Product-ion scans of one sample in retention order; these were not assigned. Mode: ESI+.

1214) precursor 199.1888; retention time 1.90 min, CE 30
74.0965[2%]
199.1889[100%]

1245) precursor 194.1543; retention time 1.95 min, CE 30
98.0601[1%]
104.0708[2%]
129.0731[1%]
135.0443[4%]
194.1542[100%]

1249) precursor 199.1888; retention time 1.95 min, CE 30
74.0965[2%]
199.1889[100%]

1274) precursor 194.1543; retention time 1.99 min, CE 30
98.0600[1%]
104.0707[1%]
129.0727[1%]
135.0441[4%]
194.1541[100%]

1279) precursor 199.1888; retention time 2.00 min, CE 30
74.0966[2%]
199.1889[100%]

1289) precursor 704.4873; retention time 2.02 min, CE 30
86.0965[8%]
125.0001[4%]
184.0735[100%]
704.4894[10%]

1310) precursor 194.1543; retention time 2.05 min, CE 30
98.0601[1%]
104.0708[2%]
129.0730[1%]
135.0442[4%]
194.1541[100%]

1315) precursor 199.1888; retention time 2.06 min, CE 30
74.0966[2%]
199.1889[100%]

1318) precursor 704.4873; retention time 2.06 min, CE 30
86.0966[9%]
125.0000[4%]
184.0736[100%]
704.4877[10%]

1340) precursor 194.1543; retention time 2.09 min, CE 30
104.0708[2%]
129.0732[1%]
135.0441[4%]
194.1541[100%]

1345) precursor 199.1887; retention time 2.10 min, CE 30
74.0965[1%]
100.0759[1%]
199.1889[100%]

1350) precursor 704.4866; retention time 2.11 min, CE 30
86.0965[9%]
124.9997[4%]
184.0735[100%]
704.4879[11%]

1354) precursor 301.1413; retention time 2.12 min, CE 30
218.8621[1%]
301.1429[100%]

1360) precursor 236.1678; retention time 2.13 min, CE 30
104.0708[100%]
133.1048[12%]
135.0844[8%]
141.0008[8%]
171.1202[18%]
219.0481[34%]
236.1678[40%]

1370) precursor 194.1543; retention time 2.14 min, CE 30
98.0602[1%]
104.0708[2%]
129.0735[1%]
135.0442[4%]
194.1541[100%]

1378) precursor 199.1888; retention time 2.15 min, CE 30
74.0963[1%]
199.1890[100%]

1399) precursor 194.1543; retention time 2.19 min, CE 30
98.0605[1%]
104.0706[3%]
129.0729[1%]
135.0444[4%]
194.1541[100%]

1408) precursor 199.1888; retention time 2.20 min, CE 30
74.0965[2%]
100.0759[1%]
199.1889[100%]

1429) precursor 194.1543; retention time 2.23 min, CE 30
98.0602[1%]
104.0708[2%]
129.0727[1%]
135.0441[4%]
194.1542[100%]

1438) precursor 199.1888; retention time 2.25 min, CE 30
74.0966[1%]
100.0757[1%]
199.1889[100%]

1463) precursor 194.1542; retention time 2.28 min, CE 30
98.0602[1%]
104.0707[4%]
129.0735[2%]
135.0444[4%]
194.1541[100%]

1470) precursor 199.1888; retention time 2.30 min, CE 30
74.0967[1%]
199.1889[100%]

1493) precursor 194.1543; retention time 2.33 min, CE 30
98.0602[1%]
104.0710[2%]
129.0729[1%]
135.0443[5%]
194.1542[100%]

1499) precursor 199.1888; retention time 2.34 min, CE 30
74.0965[1%]
199.1889[100%]

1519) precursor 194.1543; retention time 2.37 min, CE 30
98.0602[1%]
104.0708[2%]
129.0729[1%]
135.0442[4%]
194.1542[100%]

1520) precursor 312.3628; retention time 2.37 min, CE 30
78.0869[1%]
78.0924[1%]
312.3628[100%]

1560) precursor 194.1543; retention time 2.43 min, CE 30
98.0603[1%]
104.0706[3%]
129.0733[1%]
135.0443[4%]
194.1541[100%]

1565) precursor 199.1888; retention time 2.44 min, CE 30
74.0965[2%]
100.0761[1%]
199.1890[100%]

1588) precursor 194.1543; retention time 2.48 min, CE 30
98.0600[1%]
104.0708[2%]
135.0441[5%]
194.1541[100%]

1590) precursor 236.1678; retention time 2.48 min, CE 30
104.0708[100%]
133.1045[11%]
135.0838[8%]
141.0003[4%]
171.1203[20%]
219.0479[30%]
219.1361[4%]
236.1680[49%]

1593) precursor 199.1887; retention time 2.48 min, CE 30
74.0964[2%]
199.1889[100%]

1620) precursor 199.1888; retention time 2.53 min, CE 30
74.0965[2%]
199.1889[100%]

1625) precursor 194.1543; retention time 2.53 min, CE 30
98.0599[1%]
104.0709[2%]
129.0731[1%]
135.0441[4%]
194.1542[100%]

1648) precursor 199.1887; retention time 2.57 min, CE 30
74.0967[1%]
100.0755[1%]
199.1889[100%]

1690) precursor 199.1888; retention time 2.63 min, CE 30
74.0965[1%]
83.0857[1%]
199.1889[100%]

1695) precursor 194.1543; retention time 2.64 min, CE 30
98.0601[2%]
104.0709[3%]
129.0729[1%]
135.0443[4%]
194.1541[100%]

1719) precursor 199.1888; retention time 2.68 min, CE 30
74.0964[1%]
199.1889[100%]

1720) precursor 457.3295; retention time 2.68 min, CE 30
457.3294[100%]
457.4769[1%]

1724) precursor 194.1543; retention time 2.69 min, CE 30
98.0600[1%]
104.0706[2%]
129.0731[1%]
135.0440[4%]
194.1541[100%]

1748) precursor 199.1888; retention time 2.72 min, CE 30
74.0963[1%]
80.9479[1%]
199.1889[100%]

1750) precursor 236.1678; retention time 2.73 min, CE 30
104.0708[100%]
105.0733[3%]
133.1047[11%]
135.0840[9%]
141.0010[11%]
171.1202[20%]
219.0478[37%]
219.1490[3%]
236.1680[47%]

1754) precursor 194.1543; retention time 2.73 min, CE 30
98.0602[1%]
104.0707[2%]
135.0441[4%]
194.1542[100%]

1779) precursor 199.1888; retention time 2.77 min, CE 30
74.0965[1%]
199.1889[100%]

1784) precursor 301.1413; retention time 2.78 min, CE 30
218.2664[1%]
301.1425[100%]

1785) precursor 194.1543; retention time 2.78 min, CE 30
98.0601[1%]
104.0709[3%]
129.0732[1%]
135.0440[4%]
194.1541[100%]

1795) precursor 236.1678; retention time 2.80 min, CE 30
104.0708[100%]
105.0729[3%]
133.1046[12%]
135.0840[10%]
141.0007[8%]
171.1201[22%]
219.0478[37%]
219.1474[4%]
236.1682[45%]

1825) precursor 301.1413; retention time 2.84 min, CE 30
219.1499[1%]
301.1424[100%]

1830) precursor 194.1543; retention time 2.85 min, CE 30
98.0599[1%]
104.0709[2%]
129.0734[1%]
135.0442[4%]
194.1541[100%]

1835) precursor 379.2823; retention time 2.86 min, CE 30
250.0877[1%]
379.2821[100%]

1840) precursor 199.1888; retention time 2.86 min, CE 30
74.0964[1%]
83.0859[1%]
84.0892[1%]
100.0757[1%]
199.1889[100%]

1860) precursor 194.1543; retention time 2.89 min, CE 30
98.0605[1%]
104.0709[3%]
129.0729[1%]
135.0442[4%]
194.1541[100%]

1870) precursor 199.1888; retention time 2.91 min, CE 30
74.0965[2%]
199.1889[100%]

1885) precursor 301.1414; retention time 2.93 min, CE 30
219.1343[1%]
301.1422[100%]

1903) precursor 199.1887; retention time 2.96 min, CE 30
74.0965[1%]
83.0856[1%]
199.1889[100%]

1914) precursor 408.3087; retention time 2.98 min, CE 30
81.0187[100%]
94.0265[40%]
136.0733[11%]
150.0891[13%]
164.1053[13%]
178.1205[21%]
206.1520[16%]
221.1751[37%]
250.1781[82%]
266.1734[14%]

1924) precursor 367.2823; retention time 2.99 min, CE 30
304.2204[1%]
367.2822[100%]

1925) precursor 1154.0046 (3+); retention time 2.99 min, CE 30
86.0965[68%]
120.0808[22%]
261.1267[20%]
289.1215[24%]
354.1481[24%]
372.1588[100%]
390.1692[43%]
485.2429[56%]
604.3002[21%]
1304.2933[22%]

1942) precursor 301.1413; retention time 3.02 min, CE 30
83.0855[1%]
301.1425[100%]

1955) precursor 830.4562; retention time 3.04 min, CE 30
124.9375[3%]
167.9798[9%]
184.0735[9%]
371.1808[22%]
453.1647[6%]
485.1910[13%]
504.2468[5%]
507.1732[13%]
550.2161[12%]
830.4554[100%]

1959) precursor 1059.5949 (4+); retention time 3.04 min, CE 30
70.0653[100%]
86.0965[51%]
120.0809[42%]
183.1493[49%]
211.1442[42%]
409.2197[75%]
786.4273[38%]
835.9630[43%]
836.4645[40%]
964.4996[46%]

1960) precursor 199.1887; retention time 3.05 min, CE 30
74.0965[1%]
83.0856[1%]
199.1888[100%]

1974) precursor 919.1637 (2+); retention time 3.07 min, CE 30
165.0911[24%]
203.1432[10%]
221.1538[100%]
222.1572[10%]
367.2633[9%]
491.3530[12%]
583.4150[36%]
584.4182[15%]
601.4255[73%]
602.4290[26%]

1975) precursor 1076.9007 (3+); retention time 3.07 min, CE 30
86.0965[52%]
291.0648[59%]
376.1535[59%]
404.1489[100%]
489.2786[58%]
503.2169[52%]
675.3577[54%]
685.3225[34%]
774.4064[49%]
873.4941[33%]

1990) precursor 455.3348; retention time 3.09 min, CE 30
455.1847[1%]
455.3347[100%]

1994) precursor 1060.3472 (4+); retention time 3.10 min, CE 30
70.0653[100%]
72.0809[32%]
86.0965[54%]
120.0809[45%]
183.1496[49%]
197.1286[40%]
211.1443[43%]
409.2197[55%]
425.2401[33%]
964.5013[36%]

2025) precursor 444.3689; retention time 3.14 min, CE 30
76.8342[70%]
94.4319[56%]
104.9926[95%]
145.3722[69%]
219.1244[100%]
241.3899[60%]
437.2352[66%]

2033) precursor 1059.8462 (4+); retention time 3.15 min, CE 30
70.0653[100%]
86.0966[53%]
120.0811[46%]
183.1494[56%]
197.1288[38%]
211.1445[41%]
409.2199[55%]
425.2403[40%]
964.5010[52%]
1147.6211[35%]

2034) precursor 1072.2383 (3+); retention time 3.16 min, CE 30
86.0966[64%]
176.0378[27%]
291.0649[71%]
376.1535[61%]
404.1490[100%]
489.2787[42%]
503.2172[48%]
675.3582[40%]
685.3225[29%]
774.4061[37%]

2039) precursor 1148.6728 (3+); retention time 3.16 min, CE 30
86.0965[87%]
120.0809[19%]
215.1391[14%]
273.1271[35%]
356.1641[100%]
357.1675[17%]
374.1746[43%]
469.2483[45%]
487.2587[19%]
588.3068[13%]

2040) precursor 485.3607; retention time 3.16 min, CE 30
485.3607[100%]

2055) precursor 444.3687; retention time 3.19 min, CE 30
219.1261[13%]
302.3342[9%]
341.2403[12%]
342.2410[100%]
360.2530[41%]

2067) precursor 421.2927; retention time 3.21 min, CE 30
86.0965[1%]
184.0740[8%]
216.9074[1%]
231.0262[1%]
421.2931[100%]

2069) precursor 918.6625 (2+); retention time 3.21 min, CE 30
165.0912[24%]
203.1432[11%]
221.1538[100%]
222.1571[12%]
367.2636[8%]
491.3520[13%]
583.4150[35%]
584.4178[12%]
601.4255[68%]
602.4293[25%]

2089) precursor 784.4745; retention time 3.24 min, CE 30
120.9662[4%]
164.0085[3%]
349.1985[6%]
611.4285[6%]
643.4550[100%]
661.4656[11%]
741.4320[18%]
784.4739[51%]

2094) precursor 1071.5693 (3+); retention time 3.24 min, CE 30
86.0965[100%]
360.1576[26%]
388.1539[64%]
487.2226[29%]
489.2787[38%]
556.2438[32%]
669.3280[28%]
675.3582[33%]
758.3763[25%]
774.4266[25%]

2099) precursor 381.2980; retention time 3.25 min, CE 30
95.3196[1%]
381.2978[100%]

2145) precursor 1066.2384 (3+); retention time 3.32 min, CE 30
86.0965[100%]
360.1589[25%]
388.1542[66%]
487.2222[28%]
489.2784[32%]
556.2435[32%]
669.3281[30%]
675.3580[29%]
758.3756[27%]
774.4253[24%]

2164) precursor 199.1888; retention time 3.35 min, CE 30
74.0965[2%]
100.0760[1%]
199.1889[100%]

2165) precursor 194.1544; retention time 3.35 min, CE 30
98.0602[1%]
104.0708[3%]
129.0729[1%]
135.0443[3%]
194.1542[100%]

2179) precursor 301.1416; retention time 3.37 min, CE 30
214.8205[1%]
301.1422[100%]

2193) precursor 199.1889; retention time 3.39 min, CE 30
74.0966[2%]
100.0759[1%]
199.1889[100%]

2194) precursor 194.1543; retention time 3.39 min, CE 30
98.0602[1%]
104.0707[3%]
129.0728[1%]
135.0440[3%]
194.1542[100%]

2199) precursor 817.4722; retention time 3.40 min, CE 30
184.0734[20%]
357.1517[21%]
385.1441[14%]
429.1745[11%]
519.2941[30%]
591.3142[33%]
619.3476[22%]
634.3696[21%]
663.3723[100%]
703.4018[11%]

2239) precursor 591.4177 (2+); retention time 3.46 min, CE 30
147.8471[1%]
147.8612[1%]
214.5144[1%]
591.4175[100%]

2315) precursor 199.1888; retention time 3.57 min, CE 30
74.0966[2%]
100.0757[1%]
199.1891[100%]

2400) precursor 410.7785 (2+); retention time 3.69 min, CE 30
86.0965[10%]
124.9999[4%]
179.1432[4%]
184.0736[100%]
303.2321[8%]
305.2481[4%]
359.2589[7%]
410.7784[7%]
637.4830[9%]

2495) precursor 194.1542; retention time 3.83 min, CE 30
98.0600[1%]
104.0708[4%]
129.0730[2%]
135.0442[3%]
194.1541[100%]

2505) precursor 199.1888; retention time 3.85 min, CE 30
74.0963[1%]
199.1889[100%]

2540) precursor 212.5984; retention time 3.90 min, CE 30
73.5395[83%]
74.8035[83%]
80.2837[74%]
82.3143[79%]
101.4049[75%]
141.0011[100%]

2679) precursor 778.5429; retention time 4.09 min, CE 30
86.0965[8%]
125.0001[4%]
184.0736[100%]
321.2427[5%]
335.2583[5%]
778.5386[7%]

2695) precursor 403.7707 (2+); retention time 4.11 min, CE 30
81.0699[8%]
93.0701[11%]
95.0857[11%]
179.1434[14%]
261.2216[19%]
331.2634[20%]
333.2608[100%]
333.7625[30%]
349.2740[34%]
405.2999[19%]

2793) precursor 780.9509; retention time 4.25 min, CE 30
86.0965[9%]
125.0000[5%]
184.0735[100%]

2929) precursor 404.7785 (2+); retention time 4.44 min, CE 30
81.0701[13%]
95.0857[11%]
179.1432[14%]
203.1541[5%]
247.2059[7%]
261.2216[18%]
331.2634[18%]
334.2687[100%]
334.7703[21%]
349.2742[32%]

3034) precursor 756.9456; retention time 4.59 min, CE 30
86.0965[10%]
125.0000[5%]
184.0735[100%]

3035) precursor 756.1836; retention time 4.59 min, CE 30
86.0965[7%]
125.0000[3%]
184.0735[100%]

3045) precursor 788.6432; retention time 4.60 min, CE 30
86.0965[16%]
125.0004[3%]
184.0736[100%]
185.0769[13%]
186.0780[25%]
187.0809[10%]
219.1492[4%]
601.5181[4%]
602.5244[9%]
603.5236[31%]

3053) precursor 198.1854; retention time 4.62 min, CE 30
83.0855[1%]
97.1013[1%]
198.1855[100%]

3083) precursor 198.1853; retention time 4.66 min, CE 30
83.0855[1%]
97.1013[1%]
198.1855[100%]

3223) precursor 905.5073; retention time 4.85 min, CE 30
441.1931[3%]
495.1652[6%]
496.1742[5%]
541.2089[12%]
569.2036[100%]
597.1985[15%]
601.2301[3%]
628.2165[12%]
629.2246[28%]

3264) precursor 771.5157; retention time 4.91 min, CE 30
86.0965[7%]
95.0856[4%]
124.9999[4%]
176.9924[3%]
184.0735[84%]
185.0770[12%]
195.0031[100%]
577.5195[11%]
599.5018[5%]
771.5120[23%]

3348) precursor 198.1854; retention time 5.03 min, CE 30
83.0857[1%]
198.1855[100%]

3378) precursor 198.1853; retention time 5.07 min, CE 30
83.0857[1%]
97.1011[1%]
198.1854[100%]

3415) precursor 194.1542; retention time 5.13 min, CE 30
98.0601[1%]
104.0708[2%]
129.0730[1%]
135.0440[2%]
194.1542[100%]

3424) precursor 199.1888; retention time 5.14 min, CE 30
74.0965[2%]
199.1889[100%]

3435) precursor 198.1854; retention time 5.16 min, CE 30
83.0856[1%]
97.1011[1%]
198.1855[100%]

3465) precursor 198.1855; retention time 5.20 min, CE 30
83.0855[1%]
97.1012[1%]
198.1855[100%]

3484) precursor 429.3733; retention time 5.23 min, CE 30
71.0857[9%]
85.1013[6%]
149.0961[9%]
163.1119[19%]
165.0911[100%]
177.0912[12%]
191.1067[12%]
205.1225[14%]
219.1383[7%]
429.3728[66%]

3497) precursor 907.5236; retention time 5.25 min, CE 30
441.1926[4%]
469.1874[3%]
495.1649[6%]
496.1735[5%]
541.2088[13%]
569.2035[100%]
597.1984[14%]
628.2170[12%]
629.2245[27%]

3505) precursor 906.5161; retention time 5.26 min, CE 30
481.1894[5%]
495.1667[40%]
569.2034[10%]
596.1907[7%]
628.2167[100%]
906.5145[11%]

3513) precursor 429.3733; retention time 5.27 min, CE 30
71.0858[7%]
85.1012[7%]
149.0963[10%]
163.1118[18%]
165.0913[100%]
177.0910[11%]
191.1068[11%]
205.1223[13%]
219.1387[7%]
429.3730[68%]

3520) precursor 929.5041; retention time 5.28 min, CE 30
546.1898[4%]
574.1831[100%]
575.1909[91%]
577.1697[10%]
591.1855[37%]
618.1722[7%]
619.1801[14%]
650.2003[11%]
651.2070[81%]
929.5039[45%]

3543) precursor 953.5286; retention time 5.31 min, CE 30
527.1534[10%]
539.1934[22%]
557.2038[16%]
587.2142[8%]
588.2224[51%]
615.2092[39%]
643.2042[100%]
673.3766[7%]
675.2304[31%]
683.3624[9%]

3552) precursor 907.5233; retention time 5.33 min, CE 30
441.1930[4%]
467.1709[3%]
469.1872[4%]
495.1653[8%]
496.1744[6%]
541.2089[12%]
569.2036[100%]
597.1988[14%]
628.2166[12%]
629.2250[27%]

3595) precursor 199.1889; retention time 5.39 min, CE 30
74.0965[2%]
100.0758[1%]
199.1889[100%]

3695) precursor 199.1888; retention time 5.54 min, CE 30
74.0966[2%]
199.1889[100%]

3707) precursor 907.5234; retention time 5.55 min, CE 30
441.1936[3%]
495.1657[10%]
496.1744[4%]
541.2092[24%]
569.2037[100%]
600.2219[6%]
601.2302[7%]
628.2169[38%]
629.2251[47%]
819.5061[6%]

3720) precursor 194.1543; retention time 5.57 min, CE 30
98.0604[1%]
104.0708[2%]
129.0735[1%]
135.0442[3%]
194.1541[100%]

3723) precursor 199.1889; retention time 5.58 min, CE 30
74.0964[1%]
100.0756[1%]
199.1889[100%]

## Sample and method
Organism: Arabidopsis thaliana
Instrument: Thermo Q Exactive HF hybrid Orbitrap
Run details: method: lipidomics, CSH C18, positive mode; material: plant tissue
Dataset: Arabidopsis Nit1 knockout metabolomics
